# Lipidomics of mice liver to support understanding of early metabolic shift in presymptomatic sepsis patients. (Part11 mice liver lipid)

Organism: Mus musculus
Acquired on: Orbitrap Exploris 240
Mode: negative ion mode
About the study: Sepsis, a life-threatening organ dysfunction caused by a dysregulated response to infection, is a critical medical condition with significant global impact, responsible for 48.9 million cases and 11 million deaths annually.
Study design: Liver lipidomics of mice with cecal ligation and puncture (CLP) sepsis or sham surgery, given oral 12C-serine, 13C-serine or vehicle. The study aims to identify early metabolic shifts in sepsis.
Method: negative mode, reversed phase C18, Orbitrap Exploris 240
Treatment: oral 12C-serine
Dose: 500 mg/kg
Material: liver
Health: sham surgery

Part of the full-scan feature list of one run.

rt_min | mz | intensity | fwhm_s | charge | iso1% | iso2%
3.22 | 665.136 | 2.9e6 | 3 | 1 | 44 | 30
3.23 | 681.096 | 3.2e6 | 3 | 1 | 50 | 41
3.23 | 647.109 | 3.0e6 | 3 | 1 | 58 | 54
3.25 | 521.082 | 8.9e6 | 3 | 1 | 47 | 36
3.25 | 581.140 | 5.1e6 | 4 | 1 | 50 | 34
3.25 | 611.133 | 3.6e6 | 3 | 1 | 47 | 36
3.26 | 445.084 | 7.4e7 | 3 | 1 | 39 | 25
3.26 | 651.103 | 3.2e7 | 5 | 1 | 51 | 35
3.26 | 571.111 | 8.2e6 | 4 | 1 | 54 | 67
3.26 | 535.134 | 7.2e6 | 4 | 1 | 49 | 35
3.26 | 202.079 | 3.6e6 | 4 | 1 | 12 | -
3.26 | 659.999 | 3.1e6 | 5 | 1 | 53 | 99
3.26 | 449.079 | 1.9e6 | 3 | 1 | 20 | -
3.26 | 575.106 | 1.4e6 | 4 | 1 | 22 | -
3.26 | 598.130 | 1.2e6 | 4 | 1 | 49 | 39
3.27 | 670.028 | 5.1e6 | 5 | 1 | 55 | 62
3.28 | 680.057 | 1.6e6 | 5 | 1 | 64 | 46
3.42 | 621.111 | 1.2e6 | 4 | 1 | 46 | 31
3.44 | 725.124 | 6.2e6 | 5 | 1 | 59 | -
3.45 | 521.082 | 9.9e6 | 4 | 1 | 49 | 32
3.45 | 727.099 | 9.3e6 | 4 | 1 | 55 | 43
3.45 | 611.133 | 2.7e6 | 4 | 1 | 54 | 43
3.45 | 746.024 | 1.8e6 | 4 | 1 | 61 | 80
3.45 | 647.108 | 1.7e6 | 4 | 1 | 56 | 80
3.45 | 737.993 | 1.7e6 | 4 | 1 | 49 | 36
3.45 | 735.995 | 1.5e6 | 3 | 1 | 61 | -
3.56 | 681.078 | 1.4e6 | 3 | 1 | 53 | 36
3.72 | 800.142 | 1.5e7 | 9 | - | - | -
3.72 | 802.140 | 5.4e6 | 9 | 1 | 47 | 21
3.73 | 865.502 | 2.7e6 | 3 | 1 | 66 | -
3.73 | 818.065 | 2.1e6 | 10 | - | - | -
3.73 | 225.025 | 1.8e6 | 4 | - | - | -
3.73 | 828.095 | 1.5e6 | 7 | 1 | 66 | -
3.73 | 811.035 | 1.3e6 | 10 | - | - | -
3.74 | 729.178 | 1.5e8 | 4 | 1 | 67 | 53
3.74 | 313.078 | 7.3e7 | 4 | 1 | 21 | 14
3.74 | 239.060 | 4.7e7 | 4 | - | - | -
3.74 | 387.097 | 3.4e7 | 4 | 1 | 30 | 18
3.74 | 223.028 | 2.1e7 | 4 | - | - | -
3.74 | 719.149 | 1.1e7 | 6 | 1 | 64 | 86
3.74 | 202.079 | 9.6e6 | 4 | 1 | 12 | -
3.74 | 297.047 | 7.0e6 | 4 | - | - | -
3.74 | 240.058 | 6.9e6 | 4 | 1 | 8 | 7
3.74 | 241.056 | 5.0e6 | 4 | - | - | -
3.74 | 755.174 | 3.7e6 | 5 | 1 | 63 | 47
3.74 | 203.087 | 3.0e6 | 4 | - | - | -
3.74 | 224.027 | 2.9e6 | 4 | - | - | -
3.74 | 1437.315 | 2.6e6 | 5 | 1 | 122 | -
3.74 | 1458.241 | 1.6e6 | 6 | 1 | 62 | 54
3.74 | 298.047 | 1.5e6 | 4 | - | - | -
3.74 | 809.037 | 1.5e6 | 11 | - | - | -
3.74 | 1421.265 | 1.4e6 | 5 | 1 | 127 | 73
3.74 | 203.074 | 1.3e6 | 4 | - | - | -
3.76 | 799.141 | 2.3e7 | 9 | - | - | -
3.76 | 519.103 | 1.3e7 | 4 | 1 | 48 | 30
3.76 | 801.140 | 1.2e7 | 9 | - | - | -
3.76 | 447.064 | 3.5e6 | 4 | 1 | 32 | 23
3.76 | 746.167 | 1.4e6 | 6 | 1 | 52 | -
3.77 | 810.034 | 2.4e6 | 10 | - | - | -
3.77 | 357.013 | 1.6e6 | 5 | 1 | 36 | -
3.78 | 808.037 | 2.1e6 | 10 | - | - | -
3.78 | 669.120 | 1.6e6 | 4 | 1 | 59 | 44
3.78 | 820.064 | 1.4e6 | 10 | 1 | 54 | 37
3.78 | 819.066 | 1.2e6 | 9 | - | - | -
3.81 | 725.121 | 2.4e6 | 4 | 1 | 59 | 41
3.87 | 755.115 | 2.5e6 | 4 | 1 | 66 | 52
3.87 | 595.101 | 1.6e6 | 5 | 1 | 51 | 38
4.03 | 595.101 | 9.1e6 | 3 | 1 | 53 | 39
4.03 | 721.127 | 1.9e6 | 3 | 1 | 64 | 81
4.04 | 755.115 | 2.4e6 | 5 | 1 | 64 | 48
4.05 | 817.502 | 1.3e6 | 5 | 1 | 55 | 16
4.06 | 206.973 | 1.9e6 | 55 | - | - | -
4.11 | 818.066 | 1.3e6 | 5 | 1 | 62 | 80
4.15 | 739.156 | 5.3e6 | 5 | 1 | 58 | 40
4.34 | 671.099 | 3.5e6 | 8 | 1 | 64 | -
4.37 | 916.007 | 1.2e6 | 7 | 1 | 63 | 44
4.39 | 905.113 | 3.3e6 | 7 | 1 | 76 | 60
4.40 | 803.105 | 1.5e6 | 6 | 1 | 77 | 61
4.41 | 743.139 | 2.0e7 | 6 | 1 | 73 | 56
4.41 | 831.113 | 1.6e6 | 8 | 1 | 85 | 62
4.42 | 673.098 | 1.6e6 | 8 | - | - | -
4.44 | 755.096 | 1.2e7 | 5 | 1 | 59 | 45
4.44 | 727.102 | 2.5e6 | 5 | 1 | 58 | 54
4.44 | 639.128 | 1.5e6 | 5 | 1 | 58 | 36
4.45 | 763.992 | 2.4e6 | 6 | 1 | 63 | 104
4.45 | 774.021 | 1.5e6 | 5 | 1 | 58 | 78
4.70 | 883.056 | 1.6e6 | 13 | - | - | -
4.75 | 297.047 | 2.6e6 | 5 | 1 | 22 | -
4.75 | 820.186 | 2.3e6 | 8 | 1 | 75 | 82
4.76 | 803.196 | 1.8e8 | 5 | 1 | 74 | 61
4.76 | 239.060 | 1.4e8 | 5 | - | - | -
4.76 | 223.028 | 5.9e7 | 5 | - | - | -
4.76 | 313.078 | 2.8e7 | 5 | 1 | 21 | 13
4.76 | 240.059 | 1.7e7 | 5 | 1 | 10 | 6
4.76 | 387.097 | 1.6e7 | 5 | 1 | 35 | 18
4.76 | 793.167 | 1.4e7 | 6 | 1 | 70 | 93
4.76 | 241.056 | 1.3e7 | 5 | - | - | -
4.76 | 202.079 | 7.7e6 | 6 | - | - | -
4.76 | 224.027 | 7.5e6 | 5 | 1 | 10 | 9
4.76 | 225.025 | 6.4e6 | 5 | - | - | -
4.76 | 829.193 | 3.9e6 | 5 | 1 | 67 | 52
4.76 | 203.087 | 2.4e6 | 5 | - | - | -
4.77 | 875.158 | 1.2e7 | 10 | 1 | 47 | 28
4.80 | 873.159 | 1.9e7 | 10 | 1 | 73 | -
4.81 | 884.053 | 2.4e6 | 13 | 1 | 74 | 49
4.81 | 882.055 | 2.0e6 | 14 | - | - | -
4.81 | 892.084 | 1.8e6 | 12 | 1 | 85 | 104
4.91 | 789.144 | 2.4e7 | 5 | 1 | 72 | 59
4.91 | 671.099 | 1.7e7 | 5 | 1 | 62 | 47
4.91 | 743.139 | 1.5e7 | 5 | 1 | 74 | 55
4.91 | 779.116 | 1.7e6 | 5 | 1 | 76 | 95
4.92 | 905.113 | 7.0e6 | 5 | 1 | 66 | 58
4.92 | 916.007 | 1.9e6 | 5 | 1 | 67 | 48
4.92 | 914.009 | 1.5e6 | 5 | 1 | 83 | -
4.92 | 877.115 | 1.3e6 | 5 | 1 | 82 | 75
5.11 | 724.083 | 2.5e6 | 3 | 1 | 53 | 37
5.12 | 714.054 | 4.2e6 | 3 | 1 | 57 | 73
5.12 | 704.026 | 2.8e6 | 3 | 1 | 59 | 99
5.14 | 667.135 | 1.5e6 | 6 | 1 | 53 | 40
5.15 | 695.130 | 8.0e6 | 6 | 1 | 54 | 37
5.25 | 824.544 | 2.8e6 | 7 | 1 | 52 | 15
5.27 | 878.032 | 3.8e6 | 6 | 1 | 75 | 85
5.27 | 870.001 | 3.2e6 | 5 | 1 | 65 | 48
5.27 | 868.003 | 2.6e6 | 5 | 1 | 86 | -
5.27 | 831.113 | 1.3e6 | 6 | - | - | -
5.28 | 743.139 | 9.1e7 | 5 | 1 | 70 | 57
5.28 | 859.105 | 1.5e7 | 6 | 1 | 69 | 58
5.28 | 779.115 | 1.1e7 | 7 | 1 | 66 | 82
5.28 | 857.131 | 8.2e6 | 7 | 1 | 74 | -
5.28 | 806.134 | 6.7e6 | 7 | 1 | 77 | 57
5.28 | 202.079 | 3.9e6 | 7 | 1 | 12 | -
5.28 | 789.144 | 2.5e6 | 7 | 1 | 70 | 57
5.34 | 848.544 | 4.9e6 | 7 | 1 | 50 | 14
5.35 | 806.497 | 2.2e6 | 6 | 1 | 46 | 20
5.36 | 898.559 | 2.3e6 | 6 | 1 | 55 | 20
5.40 | 893.155 | 4.5e6 | 6 | - | - | -
5.40 | 894.156 | 4.1e6 | 6 | 1 | 85 | 49
5.40 | 822.070 | 1.3e6 | 7 | 1 | 65 | 103
5.41 | 813.174 | 8.1e6 | 6 | 1 | 64 | 46
5.41 | 1009.131 | 1.4e6 | 6 | 1 | 79 | 68
5.41 | 803.105 | 1.3e6 | 6 | 1 | 77 | 64
5.52 | 857.518 | 7.1e6 | 6 | 1 | 48 | 15
5.52 | 878.032 | 2.3e6 | 5 | - | - | -
5.53 | 743.139 | 1.7e7 | 6 | 1 | 69 | 57
5.53 | 880.030 | 2.0e6 | 5 | 1 | 58 | 35
5.53 | 806.135 | 1.9e6 | 6 | 1 | 68 | 60
5.55 | 859.106 | 9.6e6 | 6 | 1 | 73 | 60
5.55 | 857.132 | 2.9e6 | 6 | 1 | 65 | -
5.55 | 779.115 | 2.6e6 | 6 | 1 | 71 | 94
5.56 | 879.033 | 1.8e6 | 5 | - | - | -
5.56 | 870.001 | 1.4e6 | 6 | 1 | 55 | 45
5.66 | 1009.130 | 2.2e6 | 6 | 1 | 83 | 68
5.66 | 1007.148 | 1.8e6 | 6 | 1 | 90 | -
5.67 | 874.560 | 6.2e6 | 9 | 1 | 57 | 17
5.68 | 893.155 | 7.1e6 | 6 | 1 | 87 | 79
5.68 | 256.955 | 1.3e6 | 31 | - | - | -
5.69 | 883.534 | 4.3e6 | 7 | 1 | 56 | 17
5.69 | 210.950 | 1.5e6 | 30 | - | - | -
5.71 | 782.497 | 1.5e6 | 7 | 1 | 46 | 14
5.72 | 824.544 | 6.0e6 | 7 | 1 | 49 | 14
5.72 | 760.492 | 5.8e6 | 7 | 1 | 50 | 13
5.72 | 743.139 | 4.3e6 | 5 | 1 | 66 | 49
5.72 | 833.518 | 2.0e6 | 6 | 1 | 49 | 15
5.73 | 206.973 | 4.4e6 | 30 | - | - | -
5.73 | 789.144 | 1.8e6 | 5 | 1 | 71 | 55
5.74 | 829.115 | 1.9e6 | 7 | 1 | 67 | 53
5.74 | 774.529 | 1.9e6 | 8 | 1 | 47 | 13
5.74 | 863.163 | 1.8e6 | 5 | 1 | 81 | 74
5.81 | 1007.148 | 1.9e6 | 9 | 1 | 84 | -
5.82 | 893.155 | 8.1e6 | 7 | 1 | 81 | 75
5.82 | 1009.125 | 4.1e6 | 7 | 1 | 83 | 75
5.82 | 803.105 | 2.8e6 | 8 | 1 | 75 | 65
5.82 | 929.132 | 1.4e6 | 7 | 1 | 81 | 105
5.86 | 769.148 | 2.8e6 | 6 | 1 | 56 | 46
5.90 | 859.534 | 1.4e6 | 7 | 1 | 56 | 19
5.96 | 789.144 | 2.4e7 | 6 | 1 | 72 | 61
5.96 | 743.139 | 2.4e7 | 6 | 1 | 68 | 58
5.96 | 800.544 | 1.6e7 | 8 | 1 | 46 | 14
5.96 | 859.105 | 1.0e7 | 7 | 1 | 77 | 63
5.96 | 806.135 | 2.1e6 | 7 | 1 | 68 | 56
5.96 | 868.531 | 1.5e6 | 7 | 1 | 57 | 15
5.96 | 888.061 | 1.3e6 | 6 | 1 | 64 | 56
5.97 | 857.131 | 9.0e6 | 7 | 1 | 75 | -
5.97 | 779.116 | 6.3e6 | 7 | 1 | 71 | 85
5.97 | 878.032 | 2.6e6 | 5 | 1 | 71 | 86
5.97 | 870.001 | 1.6e6 | 6 | 1 | 67 | 50
5.97 | 868.003 | 1.5e6 | 7 | - | - | -
6.06 | 797.165 | 5.4e6 | 5 | 1 | 70 | 52
6.06 | 786.507 | 3.3e6 | 7 | 1 | 52 | 16
6.06 | 845.146 | 3.3e6 | 4 | 1 | 68 | 48
6.07 | 850.560 | 1.4e7 | 7 | 1 | 50 | 15
6.07 | 719.149 | 1.7e6 | 5 | 1 | 63 | 75
6.07 | 918.547 | 1.6e6 | 6 | 1 | 49 | 17
6.07 | 976.134 | 1.6e6 | 10 | - | - | -
6.08 | 824.544 | 3.2e6 | 8 | 1 | 56 | 18
6.09 | 729.178 | 8.3e7 | 6 | 1 | 67 | 52
6.09 | 521.082 | 1.2e7 | 6 | 1 | 44 | 28
6.09 | 611.133 | 7.7e6 | 6 | 1 | 58 | 43
6.09 | 593.122 | 2.5e6 | 6 | - | - | -
6.09 | 594.122 | 1.8e6 | 6 | - | - | -
